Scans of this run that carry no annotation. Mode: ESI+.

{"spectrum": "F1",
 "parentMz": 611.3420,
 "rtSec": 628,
 "data": [[575.382, 100], [577.379, 40], [576.386, 27], [359.219, 15], [609.405, 13], [539.409, 11], [578.378, 10], [196.098, 7], [261.149, 7], [573.362, 5]]}

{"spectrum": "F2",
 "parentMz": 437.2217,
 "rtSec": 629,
 "data": [[435.288, 100], [434.288, 68], [434.209, 51], [94.931, 41], [215.110, 40], [259.769, 39], [280.160, 39], [167.008, 37], [226.950, 36], [125.054, 35]]}

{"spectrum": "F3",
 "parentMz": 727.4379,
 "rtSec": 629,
 "data": [[723.513, 100], [725.437, 99], [659.524, 77], [163.111, 70], [253.872, 69], [589.733, 63], [669.425, 63], [300.210, 62], [308.158, 61], [301.341, 59]]}

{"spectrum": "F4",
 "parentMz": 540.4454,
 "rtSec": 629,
 "data": [[397.291, 100], [271.154, 44], [537.613, 37], [524.435, 25], [523.430, 24], [270.976, 23], [121.066, 22], [336.928, 22], [135.080, 21], [475.289, 17]]}

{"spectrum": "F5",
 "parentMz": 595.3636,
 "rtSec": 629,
 "data": [[593.343, 100], [315.155, 97], [525.279, 93], [404.204, 89], [593.372, 87], [232.082, 80], [362.936, 80], [265.961, 77], [202.125, 73], [226.961, 73]]}

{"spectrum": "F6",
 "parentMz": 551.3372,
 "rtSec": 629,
 "data": [[548.433, 100], [481.247, 77], [485.357, 68], [121.063, 55], [549.476, 54], [474.265, 52], [377.241, 51], [207.141, 45], [255.228, 45], [259.064, 45]]}

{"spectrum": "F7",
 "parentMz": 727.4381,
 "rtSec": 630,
 "data": [[725.508, 100], [724.446, 81], [645.428, 67], [657.380, 66], [577.378, 60], [641.057, 60], [617.450, 58], [226.947, 56], [281.237, 56], [663.446, 56]]}

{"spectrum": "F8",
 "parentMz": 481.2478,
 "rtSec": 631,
 "data": [[441.298, 100], [442.292, 36], [443.298, 16], [441.150, 11], [127.043, 10], [447.729, 10], [350.195, 9], [477.174, 8], [313.272, 8], [438.983, 8]]}

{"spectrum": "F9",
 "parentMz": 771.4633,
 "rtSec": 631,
 "data": [[226.950, 100], [430.912, 42], [566.884, 32], [769.602, 26], [734.589, 23], [362.924, 19], [264.179, 18], [702.491, 18], [750.597, 17], [758.582, 17]]}

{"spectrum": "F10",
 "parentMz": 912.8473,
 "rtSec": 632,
 "data": [[494.565, 100], [495.569, 35], [496.569, 14], [909.640, 6], [226.947, 5], [910.627, 5], [711.344, 4], [383.151, 4], [311.936, 3], [491.317, 3]]}

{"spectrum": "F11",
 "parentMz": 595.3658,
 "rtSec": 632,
 "data": [[593.443, 100], [525.288, 83], [492.551, 65], [320.155, 64], [95.050, 61], [141.076, 60], [226.949, 58], [549.532, 58], [526.287, 57], [247.097, 54]]}

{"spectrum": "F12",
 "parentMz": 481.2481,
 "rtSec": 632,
 "data": [[441.295, 100], [442.301, 17], [443.306, 10], [464.346, 8], [316.158, 7], [447.220, 7], [170.990, 7], [204.073, 7], [372.337, 7], [441.349, 6]]}

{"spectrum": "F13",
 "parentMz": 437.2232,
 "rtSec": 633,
 "data": [[434.279, 100], [435.198, 89], [392.310, 76], [309.173, 71], [417.260, 70], [385.743, 67], [142.132, 61], [393.805, 58], [435.288, 58], [397.292, 57]]}

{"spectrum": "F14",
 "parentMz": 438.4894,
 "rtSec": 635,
 "data": [[351.120, 100], [270.319, 83], [405.955, 82], [423.434, 82], [418.363, 77], [232.981, 76], [390.849, 74], [406.806, 73], [113.135, 71], [172.127, 68]]}

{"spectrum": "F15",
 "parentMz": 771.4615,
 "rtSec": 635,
 "data": [[226.951, 100], [769.438, 68], [498.899, 64], [441.303, 56], [158.963, 45], [362.932, 45], [769.571, 42], [430.917, 41], [634.875, 40], [769.527, 33]]}

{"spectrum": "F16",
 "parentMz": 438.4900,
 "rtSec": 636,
 "data": [[184.888, 100], [304.975, 96], [242.289, 90], [215.059, 88], [173.018, 86], [249.139, 86], [316.168, 78], [434.676, 78], [244.845, 76], [417.326, 76]]}

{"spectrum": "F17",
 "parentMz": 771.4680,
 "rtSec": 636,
 "data": [[226.951, 100], [685.500, 32], [493.276, 29], [769.494, 29], [158.966, 27], [519.299, 27], [430.915, 25], [362.925, 24], [634.880, 23], [686.518, 23]]}

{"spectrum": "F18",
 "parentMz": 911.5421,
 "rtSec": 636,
 "data": [[494.566, 100], [495.568, 42], [496.569, 9], [441.294, 7], [631.331, 4], [749.520, 3], [684.360, 3], [771.504, 3], [909.640, 3], [496.526, 3]]}

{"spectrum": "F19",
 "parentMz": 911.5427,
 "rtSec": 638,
 "data": [[494.566, 100], [495.569, 37], [496.568, 14], [631.324, 8], [771.508, 7], [226.956, 6], [773.508, 4], [909.540, 3], [441.300, 3], [683.368, 3]]}

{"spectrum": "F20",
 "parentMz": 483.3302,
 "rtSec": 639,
 "data": [[441.295, 100], [481.262, 86], [442.300, 40], [480.548, 25], [480.514, 15], [481.557, 13], [443.307, 13], [481.512, 11], [481.324, 10], [468.315, 10]]}

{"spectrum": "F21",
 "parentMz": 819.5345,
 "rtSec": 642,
 "data": [[815.513, 100], [816.519, 96], [441.297, 55], [537.302, 49], [403.316, 46], [753.549, 45], [749.551, 43], [817.511, 41], [754.579, 39], [563.317, 38]]}

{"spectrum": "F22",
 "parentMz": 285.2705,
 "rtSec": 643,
 "data": [[257.247, 100], [258.248, 23], [275.259, 22], [276.264, 15], [215.048, 9], [283.193, 8], [219.215, 6], [141.069, 6], [177.166, 6], [239.150, 6]]}

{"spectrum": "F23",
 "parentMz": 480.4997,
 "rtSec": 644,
 "data": [[441.294, 100], [442.297, 41], [257.277, 23], [477.306, 22], [256.262, 18], [477.229, 15], [478.454, 11], [201.094, 10], [209.125, 10], [239.139, 10]]}

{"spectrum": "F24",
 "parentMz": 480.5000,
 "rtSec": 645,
 "data": [[441.296, 100], [256.259, 26], [442.300, 24], [477.313, 23], [228.231, 11], [477.427, 10], [443.301, 10], [431.246, 10], [478.319, 10], [167.111, 9]]}

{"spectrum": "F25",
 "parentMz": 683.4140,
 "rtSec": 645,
 "data": [[226.950, 100], [681.454, 90], [613.341, 88], [150.133, 58], [254.288, 53], [487.349, 53], [177.117, 52], [264.179, 50], [377.207, 50], [220.938, 47]]}

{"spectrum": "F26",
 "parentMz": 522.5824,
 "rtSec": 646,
 "data": [[480.513, 100], [456.328, 53], [520.330, 47], [485.361, 38], [492.543, 34], [519.226, 30], [504.312, 30], [520.583, 29], [347.275, 29], [320.862, 28]]}

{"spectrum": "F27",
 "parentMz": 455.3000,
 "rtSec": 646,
 "data": [[175.016, 100], [413.263, 82], [414.254, 47], [443.860, 46], [415.332, 43], [387.211, 43], [142.118, 42], [169.197, 42], [419.765, 42], [254.082, 41]]}

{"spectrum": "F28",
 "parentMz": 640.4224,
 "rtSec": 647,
 "data": [[637.969, 100], [638.371, 81], [637.435, 75], [122.103, 65], [569.320, 65], [158.960, 62], [611.412, 58], [225.108, 57], [336.928, 57], [149.096, 56]]}

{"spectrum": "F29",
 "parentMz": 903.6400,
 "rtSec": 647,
 "data": [[441.296, 100], [605.239, 31], [226.951, 23], [442.298, 17], [494.567, 13], [661.298, 13], [575.263, 11], [901.546, 11], [545.217, 11], [606.240, 9]]}

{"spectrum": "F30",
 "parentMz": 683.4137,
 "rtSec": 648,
 "data": [[681.488, 100], [613.342, 89], [679.452, 66], [213.136, 64], [480.899, 51], [475.268, 49], [669.500, 49], [137.056, 49], [558.405, 49], [155.087, 47]]}

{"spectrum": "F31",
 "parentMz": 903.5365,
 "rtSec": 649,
 "data": [[901.553, 100], [605.240, 71], [575.264, 58], [226.951, 53], [606.237, 52], [661.300, 45], [623.256, 42], [576.268, 41], [494.563, 32], [770.845, 31]]}

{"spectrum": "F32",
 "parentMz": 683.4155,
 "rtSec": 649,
 "data": [[681.508, 100], [680.456, 39], [205.119, 33], [328.211, 33], [457.293, 33], [566.178, 32], [158.106, 31], [156.098, 30], [388.873, 28], [557.383, 28]]}

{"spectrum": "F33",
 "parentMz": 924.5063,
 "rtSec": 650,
 "data": [[494.564, 100], [645.231, 39], [495.571, 32], [551.205, 25], [595.192, 23], [226.953, 22], [922.994, 22], [627.228, 18], [571.220, 18], [430.908, 18]]}

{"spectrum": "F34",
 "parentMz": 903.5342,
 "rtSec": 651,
 "data": [[605.238, 100], [575.268, 74], [226.951, 70], [661.297, 69], [623.245, 55], [634.880, 49], [901.549, 45], [362.924, 42], [593.267, 38], [547.264, 35]]}

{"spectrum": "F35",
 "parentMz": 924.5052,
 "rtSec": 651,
 "data": [[494.566, 100], [495.572, 28], [645.232, 28], [551.206, 24], [595.196, 21], [922.007, 18], [496.572, 17], [646.236, 14], [441.306, 14], [570.227, 14]]}

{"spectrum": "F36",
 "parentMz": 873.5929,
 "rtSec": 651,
 "data": [[455.311, 100], [438.503, 77], [441.298, 67], [593.277, 23], [442.302, 23], [456.315, 21], [226.951, 21], [871.573, 19], [439.505, 16], [592.258, 12]]}

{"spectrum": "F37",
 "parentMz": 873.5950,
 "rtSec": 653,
 "data": [[455.313, 100], [441.297, 74], [438.501, 71], [439.507, 56], [456.316, 24], [457.324, 23], [873.606, 21], [442.307, 20], [593.266, 20], [226.948, 17]]}

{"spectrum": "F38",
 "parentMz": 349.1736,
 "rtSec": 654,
 "data": [[347.175, 100], [306.325, 82], [346.260, 64], [344.651, 60], [347.255, 56], [147.079, 55], [326.915, 55], [177.126, 51], [213.108, 48], [234.176, 43]]}

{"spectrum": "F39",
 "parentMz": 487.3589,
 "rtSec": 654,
 "data": [[485.362, 100], [231.135, 38], [485.286, 30], [232.137, 15], [485.787, 13], [216.922, 10], [426.341, 10], [425.347, 8], [226.958, 7], [484.380, 7]]}

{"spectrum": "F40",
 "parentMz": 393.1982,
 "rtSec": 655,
 "data": [[391.244, 100], [391.279, 69], [158.970, 50], [189.084, 48], [390.182, 48], [365.119, 46], [331.218, 44], [351.155, 44], [151.128, 42], [183.106, 42]]}

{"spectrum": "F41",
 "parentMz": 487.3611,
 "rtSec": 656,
 "data": [[485.361, 100], [231.133, 48], [487.367, 34], [485.291, 16], [232.141, 13], [226.942, 10], [484.258, 10], [149.038, 9], [148.000, 8], [289.153, 8]]}

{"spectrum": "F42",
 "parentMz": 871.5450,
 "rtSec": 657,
 "data": [[455.312, 100], [441.297, 73], [593.275, 65], [438.503, 54], [226.949, 41], [439.508, 40], [456.318, 38], [442.297, 30], [594.279, 29], [592.271, 24]]}

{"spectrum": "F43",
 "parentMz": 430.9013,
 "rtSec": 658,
 "data": [[226.952, 100], [429.317, 41], [429.376, 38], [158.963, 28], [227.953, 21], [162.055, 20], [165.091, 18], [133.087, 17], [429.164, 16], [428.280, 15]]}

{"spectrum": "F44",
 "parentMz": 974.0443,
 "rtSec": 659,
 "data": [[494.564, 100], [495.568, 36], [226.952, 18], [496.569, 18], [158.964, 10], [362.922, 10], [496.534, 8], [702.862, 8], [634.863, 8], [971.656, 8]]}

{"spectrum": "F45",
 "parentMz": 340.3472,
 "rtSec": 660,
 "data": [[173.081, 100], [322.246, 94], [235.115, 79], [303.295, 77], [323.181, 74], [252.875, 69], [160.129, 68], [184.890, 66], [313.186, 60], [214.216, 58]]}

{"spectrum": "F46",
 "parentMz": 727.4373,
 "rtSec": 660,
 "data": [[725.496, 100], [226.958, 77], [524.828, 76], [293.167, 73], [252.878, 70], [657.359, 68], [447.316, 67], [663.497, 66], [723.540, 64], [724.605, 64]]}

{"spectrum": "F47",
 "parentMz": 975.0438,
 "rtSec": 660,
 "data": [[494.566, 100], [495.569, 51], [226.950, 37], [496.565, 12], [972.609, 9], [430.907, 9], [495.662, 8], [438.499, 7], [971.777, 7], [515.403, 7]]}

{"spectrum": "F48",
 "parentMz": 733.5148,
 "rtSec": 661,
 "data": [[226.951, 100], [158.964, 76], [362.923, 70], [730.580, 67], [430.914, 59], [236.151, 56], [434.183, 44], [447.320, 41], [729.565, 40], [360.230, 39]]}

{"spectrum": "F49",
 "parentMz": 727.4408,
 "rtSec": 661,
 "data": [[725.449, 100], [226.969, 96], [226.948, 92], [725.729, 83], [685.422, 80], [725.502, 74], [723.477, 65], [158.965, 57], [280.858, 54], [521.340, 54]]}

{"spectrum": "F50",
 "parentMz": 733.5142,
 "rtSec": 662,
 "data": [[226.950, 100], [430.905, 64], [729.581, 47], [731.427, 47], [731.532, 45], [362.929, 45], [731.477, 39], [601.485, 36], [191.106, 34], [731.375, 32]]}

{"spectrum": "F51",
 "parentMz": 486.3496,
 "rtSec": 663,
 "data": [[219.064, 100], [442.303, 88], [442.337, 85], [483.518, 83], [170.091, 78], [171.037, 75], [306.066, 71], [121.023, 68], [195.208, 68], [216.918, 68]]}

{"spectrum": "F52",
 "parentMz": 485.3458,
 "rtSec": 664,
 "data": [[441.331, 100], [442.335, 91], [482.265, 38], [443.340, 25], [482.518, 21], [483.270, 19], [147.071, 17], [221.141, 17], [482.306, 16], [364.103, 14]]}

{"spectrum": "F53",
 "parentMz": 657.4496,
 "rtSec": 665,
 "data": [[401.229, 100], [655.448, 47], [303.156, 46], [402.230, 29], [383.217, 19], [654.471, 18], [317.171, 16], [654.431, 16], [655.393, 13], [620.920, 13]]}

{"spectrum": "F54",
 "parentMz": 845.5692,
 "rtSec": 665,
 "data": [[843.518, 100], [226.949, 16], [842.499, 13], [429.293, 13], [235.139, 12], [403.170, 11], [843.682, 11], [456.305, 9], [179.054, 8], [440.156, 8]]}

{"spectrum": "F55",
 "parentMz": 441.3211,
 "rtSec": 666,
 "data": [[438.502, 100], [439.504, 70], [175.037, 32], [438.241, 31], [439.227, 13], [284.784, 13], [235.800, 13], [142.059, 11], [439.276, 11], [187.056, 10]]}

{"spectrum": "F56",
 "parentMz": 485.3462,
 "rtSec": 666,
 "data": [[441.334, 100], [442.337, 64], [443.343, 51], [483.259, 21], [482.261, 18], [483.358, 17], [231.077, 17], [331.156, 14], [482.523, 14], [319.167, 14]]}

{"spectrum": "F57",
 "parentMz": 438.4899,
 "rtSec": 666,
 "data": [[175.036, 100], [259.126, 72], [242.285, 70], [232.978, 67], [433.021, 62], [150.028, 59], [197.224, 56], [279.076, 56], [371.156, 54], [217.103, 53]]}

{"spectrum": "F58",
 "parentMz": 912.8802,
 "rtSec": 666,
 "data": [[494.567, 100], [495.567, 45], [419.354, 36], [420.355, 12], [496.572, 11], [153.054, 10], [909.651, 9], [226.951, 7], [840.511, 6], [438.499, 5]]}

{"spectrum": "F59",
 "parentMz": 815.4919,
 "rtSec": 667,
 "data": [[813.512, 100], [455.311, 22], [494.571, 21], [307.220, 16], [115.076, 15], [643.313, 15], [533.265, 15], [261.144, 14], [608.877, 13], [241.131, 13]]}

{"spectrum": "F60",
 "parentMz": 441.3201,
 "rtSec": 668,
 "data": [[438.343, 100], [175.076, 89], [439.345, 82], [195.227, 65], [373.271, 64], [206.095, 62], [107.096, 56], [409.319, 56], [347.339, 55], [438.963, 52]]}

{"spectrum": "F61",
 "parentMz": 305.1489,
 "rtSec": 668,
 "data": [[303.175, 100], [285.251, 77], [302.213, 73], [243.195, 68], [283.120, 64], [246.209, 62], [303.218, 58], [176.152, 55], [249.236, 53], [235.146, 49]]}

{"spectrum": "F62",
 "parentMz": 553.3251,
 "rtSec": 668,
 "data": [[497.396, 100], [498.399, 39], [551.488, 36], [441.321, 10], [499.410, 7], [227.005, 7], [550.762, 6], [183.994, 5], [431.035, 4], [551.778, 4]]}

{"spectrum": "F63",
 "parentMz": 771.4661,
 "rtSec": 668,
 "data": [[227.006, 100], [493.396, 61], [431.020, 45], [159.000, 43], [521.433, 40], [567.022, 38], [499.016, 36], [494.681, 32], [456.466, 27], [734.707, 24]]}

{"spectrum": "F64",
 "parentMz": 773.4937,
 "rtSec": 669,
 "data": [[771.670, 100], [493.396, 62], [521.431, 54], [227.005, 34], [499.013, 31], [567.014, 27], [431.018, 20], [330.257, 19], [494.683, 18], [771.802, 18]]}

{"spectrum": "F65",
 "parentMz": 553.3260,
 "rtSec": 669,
 "data": [[551.485, 100], [497.397, 70], [550.750, 27], [498.398, 24], [551.760, 15], [216.975, 15], [504.409, 13], [364.270, 11], [136.146, 11], [337.187, 10]]}

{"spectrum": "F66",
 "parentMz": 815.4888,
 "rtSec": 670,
 "data": [[227.009, 100], [494.690, 92], [175.118, 84], [354.302, 80], [487.460, 80], [317.204, 71], [535.417, 71], [153.137, 70], [812.749, 70], [808.498, 68]]}

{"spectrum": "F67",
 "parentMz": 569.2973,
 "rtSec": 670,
 "data": [[227.005, 100], [295.009, 79], [363.015, 69], [159.003, 67], [431.014, 54], [566.744, 38], [567.768, 37], [567.555, 36], [150.164, 34], [364.262, 33]]}

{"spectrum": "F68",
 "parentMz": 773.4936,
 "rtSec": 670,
 "data": [[771.672, 100], [499.025, 33], [493.399, 32], [227.002, 28], [159.001, 22], [363.015, 18], [567.021, 18], [122.125, 17], [431.017, 17], [494.399, 15]]}

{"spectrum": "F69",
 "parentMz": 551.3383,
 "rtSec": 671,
 "data": [[481.379, 100], [494.681, 96], [463.488, 82], [543.540, 75], [287.224, 74], [467.288, 73], [159.000, 69], [151.183, 66], [548.764, 64], [221.165, 63]]}

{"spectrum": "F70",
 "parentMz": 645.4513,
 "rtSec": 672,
 "data": [[557.513, 100], [627.605, 72], [516.500, 63], [643.578, 56], [643.444, 54], [629.614, 53], [558.522, 51], [628.621, 48], [559.538, 46], [642.650, 44]]}

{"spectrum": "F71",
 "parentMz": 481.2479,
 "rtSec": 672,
 "data": [[441.408, 100], [442.406, 75], [351.276, 39], [479.442, 39], [227.004, 37], [229.176, 33], [333.809, 33], [160.178, 32], [443.422, 31], [440.484, 31]]}

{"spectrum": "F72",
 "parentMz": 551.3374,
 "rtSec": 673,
 "data": [[481.378, 100], [482.378, 65], [482.430, 65], [314.273, 63], [195.183, 57], [227.011, 55], [465.365, 55], [543.491, 53], [531.498, 51], [548.728, 51]]}

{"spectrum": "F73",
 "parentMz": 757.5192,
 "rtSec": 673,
 "data": [[754.679, 100], [755.669, 62], [474.490, 57], [755.629, 55], [711.687, 52], [488.997, 51], [753.744, 51], [755.773, 48], [387.221, 45], [563.504, 45]]}

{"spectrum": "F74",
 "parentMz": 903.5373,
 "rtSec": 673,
 "data": [[901.583, 100], [623.279, 70], [226.950, 56], [494.560, 46], [575.266, 44], [605.241, 34], [469.332, 32], [158.965, 32], [626.263, 30], [625.271, 29]]}

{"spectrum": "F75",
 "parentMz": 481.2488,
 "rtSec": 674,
 "data": [[441.293, 100], [478.310, 35], [369.815, 18], [195.114, 17], [385.239, 16], [245.103, 15], [479.255, 15], [478.437, 15], [229.235, 15], [441.338, 15]]}

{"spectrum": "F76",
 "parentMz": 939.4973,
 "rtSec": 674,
 "data": [[494.568, 100], [556.201, 32], [226.951, 28], [495.567, 27], [937.578, 23], [522.613, 21], [495.579, 17], [569.213, 17], [634.883, 16], [554.240, 16]]}

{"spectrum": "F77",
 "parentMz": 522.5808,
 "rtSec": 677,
 "data": [[520.600, 100], [317.210, 92], [437.259, 88], [177.104, 87], [320.866, 87], [520.390, 83], [161.127, 63], [357.289, 62], [519.381, 62], [520.089, 61]]}

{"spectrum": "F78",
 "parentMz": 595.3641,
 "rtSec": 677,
 "data": [[593.454, 100], [226.951, 31], [254.283, 30], [525.291, 30], [240.281, 26], [296.237, 24], [175.039, 23], [592.380, 22], [283.254, 22], [593.364, 22]]}

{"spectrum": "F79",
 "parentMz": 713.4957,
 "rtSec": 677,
 "data": [[710.592, 100], [711.431, 82], [711.595, 48], [236.145, 39], [472.367, 31], [622.773, 31], [475.380, 31], [187.148, 30], [251.127, 30], [645.483, 30]]}

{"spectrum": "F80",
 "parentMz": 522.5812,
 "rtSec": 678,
 "data": [[520.383, 100], [270.321, 92], [520.592, 92], [520.435, 76], [268.327, 71], [329.242, 71], [486.287, 65], [184.885, 56], [455.324, 52], [465.454, 52]]}

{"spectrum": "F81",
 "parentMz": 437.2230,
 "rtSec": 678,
 "data": [[434.293, 100], [434.327, 44], [434.360, 32], [285.923, 29], [376.265, 28], [219.131, 28], [135.002, 26], [374.264, 24], [149.024, 23], [242.239, 23]]}

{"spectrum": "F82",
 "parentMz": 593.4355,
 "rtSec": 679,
 "data": [[591.486, 100], [525.293, 64], [590.393, 27], [339.212, 24], [460.927, 24], [507.581, 24], [91.065, 22], [214.126, 22], [394.450, 21], [184.885, 20]]}

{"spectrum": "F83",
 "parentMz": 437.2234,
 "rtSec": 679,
 "data": [[435.294, 100], [315.161, 86], [394.210, 84], [434.294, 82], [435.356, 82], [375.270, 80], [149.034, 79], [376.266, 77], [434.330, 77], [177.108, 75]]}

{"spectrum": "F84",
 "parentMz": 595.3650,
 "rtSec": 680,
 "data": [[593.455, 100], [469.367, 23], [525.291, 20], [158.968, 18], [226.957, 16], [464.529, 15], [483.348, 14], [95.083, 12], [593.379, 12], [265.960, 11]]}

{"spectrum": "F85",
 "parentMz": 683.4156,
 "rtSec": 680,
 "data": [[474.378, 100], [680.481, 81], [681.463, 62], [236.153, 57], [681.497, 56], [607.309, 51], [137.136, 47], [679.451, 47], [495.584, 45], [157.107, 44]]}

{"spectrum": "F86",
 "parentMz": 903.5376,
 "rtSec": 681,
 "data": [[625.268, 100], [565.245, 96], [538.257, 95], [901.590, 84], [455.314, 79], [226.952, 67], [623.287, 56], [607.254, 55], [566.251, 42], [581.273, 38]]}

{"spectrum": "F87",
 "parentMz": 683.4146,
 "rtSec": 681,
 "data": [[681.476, 100], [613.354, 83], [679.485, 75], [478.155, 53], [626.860, 52], [495.275, 47], [258.131, 43], [149.099, 42], [393.270, 42], [634.717, 42]]}

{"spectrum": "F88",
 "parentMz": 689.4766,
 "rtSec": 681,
 "data": [[685.516, 100], [686.448, 93], [687.429, 92], [301.213, 65], [686.601, 65], [686.366, 64], [687.479, 55], [685.437, 54], [158.970, 49], [687.963, 45]]}

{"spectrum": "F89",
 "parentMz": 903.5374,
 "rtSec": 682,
 "data": [[625.267, 100], [901.586, 87], [538.257, 77], [565.246, 72], [537.251, 46], [623.286, 44], [566.249, 42], [521.256, 42], [539.259, 34], [626.267, 32]]}

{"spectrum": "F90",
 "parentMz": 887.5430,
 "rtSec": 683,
 "data": [[885.550, 100], [430.919, 45], [828.558, 45], [226.955, 44], [494.566, 44], [610.282, 43], [553.390, 43], [469.329, 41], [549.249, 41], [522.260, 40]]}

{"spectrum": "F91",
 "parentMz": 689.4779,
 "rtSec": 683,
 "data": [[686.443, 100], [687.428, 99], [687.477, 76], [685.490, 64], [271.076, 59], [686.505, 55], [687.513, 55], [217.111, 54], [685.434, 50], [344.027, 49]]}

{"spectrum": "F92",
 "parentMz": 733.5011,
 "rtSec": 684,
 "data": [[393.257, 100], [291.166, 75], [731.652, 34], [431.016, 30], [163.112, 29], [227.001, 28], [394.259, 28], [645.655, 22], [292.172, 21], [646.652, 17]]}

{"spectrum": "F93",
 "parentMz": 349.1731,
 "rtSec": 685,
 "data": [[347.280, 100], [218.238, 67], [331.345, 63], [281.103, 53], [308.056, 43], [239.940, 42], [160.174, 41], [347.217, 34], [347.328, 34]]}

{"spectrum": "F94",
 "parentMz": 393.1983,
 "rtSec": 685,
 "data": [[158.999, 100], [227.002, 97], [353.268, 69], [390.344, 69], [207.757, 57], [117.086, 56], [293.167, 55], [191.016, 54], [166.125, 49], [280.223, 47]]}

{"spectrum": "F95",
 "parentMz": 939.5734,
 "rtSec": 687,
 "data": [[659.361, 100], [660.359, 66], [494.564, 64], [937.582, 55], [226.952, 43], [683.362, 42], [777.535, 30], [495.574, 29], [685.369, 29], [661.358, 28]]}

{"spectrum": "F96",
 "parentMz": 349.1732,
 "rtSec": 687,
 "data": [[347.176, 100], [347.128, 92], [347.252, 82], [237.108, 45], [151.152, 44], [347.364, 42], [174.937, 41]]}

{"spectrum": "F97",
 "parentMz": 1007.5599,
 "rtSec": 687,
 "data": [[939.599, 100], [940.600, 41], [941.604, 21], [942.609, 8], [1003.669, 7], [226.954, 7], [963.565, 5], [347.093, 5], [440.244, 5], [461.161, 5]]}

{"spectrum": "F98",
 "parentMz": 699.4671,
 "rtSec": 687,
 "data": [[226.954, 100], [566.898, 50], [696.529, 25], [697.517, 23], [430.909, 22], [696.632, 19], [696.471, 18], [696.019, 18], [697.401, 18], [634.883, 18]]}

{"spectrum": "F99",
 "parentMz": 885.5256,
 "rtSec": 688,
 "data": [[441.295, 100], [883.692, 84], [533.253, 77], [816.522, 73], [883.546, 72], [494.562, 68], [550.256, 68], [415.110, 62], [592.261, 61], [609.264, 61]]}

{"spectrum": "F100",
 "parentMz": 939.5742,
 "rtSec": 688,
 "data": [[659.359, 100], [683.359, 60], [660.366, 39], [777.548, 35], [684.357, 30], [661.375, 22], [226.949, 21], [497.315, 20], [936.549, 18], [494.563, 16]]}

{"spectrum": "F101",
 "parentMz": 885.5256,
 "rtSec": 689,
 "data": [[593.269, 100], [226.952, 86], [815.500, 74], [608.252, 72], [883.700, 70], [881.646, 57], [882.670, 56], [592.262, 55], [455.321, 53], [883.631, 50]]}

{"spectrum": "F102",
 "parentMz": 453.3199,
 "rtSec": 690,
 "data": [[187.072, 100], [188.074, 15], [451.314, 12], [337.915, 11], [200.133, 11], [217.129, 10], [252.931, 10], [351.767, 10], [314.178, 9], [409.421, 9]]}

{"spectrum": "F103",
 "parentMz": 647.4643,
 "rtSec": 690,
 "data": [[645.588, 100], [559.496, 21], [630.589, 18], [560.509, 14], [519.487, 12], [217.141, 11], [518.486, 11], [407.357, 10], [507.453, 10], [266.290, 9]]}

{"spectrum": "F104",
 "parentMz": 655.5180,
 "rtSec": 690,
 "data": [[373.350, 100], [653.596, 62], [653.552, 29], [374.358, 29], [653.505, 20], [652.601, 18], [652.512, 18], [652.578, 17], [257.283, 17], [653.358, 17]]}

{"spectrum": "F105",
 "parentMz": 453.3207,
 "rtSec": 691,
 "data": [[187.071, 100], [451.301, 13], [188.073, 12], [205.091, 8], [189.079, 8], [148.968, 7], [411.398, 6], [407.421, 6], [254.126, 6], [238.128, 5]]}

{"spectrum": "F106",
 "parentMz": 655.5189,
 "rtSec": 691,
 "data": [[373.351, 100], [374.354, 37], [653.515, 31], [653.576, 28], [383.295, 28], [187.063, 19], [512.894, 18], [653.623, 18], [381.277, 17], [586.580, 17]]}

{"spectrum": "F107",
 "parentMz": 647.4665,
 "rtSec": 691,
 "data": [[645.590, 100], [559.497, 28], [630.596, 17], [560.502, 15], [477.444, 14], [519.491, 13], [139.061, 13], [629.595, 12], [518.479, 12], [645.516, 11]]}

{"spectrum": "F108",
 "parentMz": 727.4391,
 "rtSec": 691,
 "data": [[641.598, 100], [725.627, 100], [447.353, 86], [415.286, 84], [724.708, 84], [171.154, 71], [655.667, 67], [258.245, 66], [320.920, 66], [685.567, 65]]}

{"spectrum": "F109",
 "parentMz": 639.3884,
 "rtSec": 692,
 "data": [[637.590, 100], [636.592, 95], [283.309, 92], [569.413, 84], [592.365, 80], [570.421, 77], [604.513, 77], [550.321, 71], [181.085, 70], [145.150, 66]]}

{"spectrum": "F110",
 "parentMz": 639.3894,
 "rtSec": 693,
 "data": [[569.315, 100], [339.215, 73], [230.122, 71], [637.425, 69], [469.377, 64], [301.208, 63], [156.070, 62], [569.364, 62], [607.371, 62], [207.150, 60]]}

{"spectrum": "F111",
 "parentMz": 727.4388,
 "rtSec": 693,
 "data": [[641.474, 100], [725.445, 82], [391.158, 79], [226.956, 74], [685.433, 68], [661.442, 67], [657.376, 62], [367.297, 58], [627.461, 55], [341.161, 54]]}

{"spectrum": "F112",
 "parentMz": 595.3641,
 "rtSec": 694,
 "data": [[525.294, 100], [538.587, 50], [283.321, 49], [593.328, 42], [226.954, 39], [296.335, 39], [231.136, 38], [506.448, 38], [514.307, 38], [287.150, 36]]}

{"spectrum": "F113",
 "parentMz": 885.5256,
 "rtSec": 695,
 "data": [[609.273, 100], [494.565, 89], [607.260, 59], [608.264, 54], [825.531, 48], [815.517, 46], [826.539, 44], [549.251, 41], [882.620, 39], [547.234, 38]]}

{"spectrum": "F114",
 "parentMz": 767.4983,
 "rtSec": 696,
 "data": [[543.267, 100], [463.304, 87], [655.395, 62], [226.951, 55], [764.559, 48], [656.394, 35], [544.268, 32], [464.307, 26], [401.266, 25], [765.580, 22]]}

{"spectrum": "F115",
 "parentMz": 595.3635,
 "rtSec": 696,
 "data": [[525.289, 100], [509.282, 59], [430.904, 53], [173.076, 44], [593.517, 41], [307.158, 41], [132.991, 39], [325.243, 39], [388.857, 39], [551.369, 39]]}

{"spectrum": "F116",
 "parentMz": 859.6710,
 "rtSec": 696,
 "data": [[857.689, 100], [441.295, 82], [857.645, 70], [494.574, 64], [495.564, 58], [757.587, 49], [758.597, 49], [361.220, 42], [582.235, 42], [210.051, 41]]}

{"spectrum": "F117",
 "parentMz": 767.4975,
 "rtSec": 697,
 "data": [[463.385, 100], [543.370, 94], [655.514, 71], [656.517, 34], [226.988, 27], [765.741, 18], [430.996, 16], [464.395, 15], [544.372, 14], [525.346, 12]]}

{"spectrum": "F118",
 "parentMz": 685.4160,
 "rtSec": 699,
 "data": [[683.682, 100], [682.804, 17], [683.772, 14], [399.448, 13], [313.289, 11], [461.452, 11], [341.204, 10], [150.186, 10], [169.150, 10], [346.363, 10]]}

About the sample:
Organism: Cyanobacteria
Acquired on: maXis
Study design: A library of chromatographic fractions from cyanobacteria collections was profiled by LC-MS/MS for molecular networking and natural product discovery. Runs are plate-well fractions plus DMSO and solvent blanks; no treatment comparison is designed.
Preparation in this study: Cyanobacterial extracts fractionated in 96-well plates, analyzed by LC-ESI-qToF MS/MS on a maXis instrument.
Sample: method: LC-ESI-qToF MS/MS, maXis
Title: Cyanobacteria
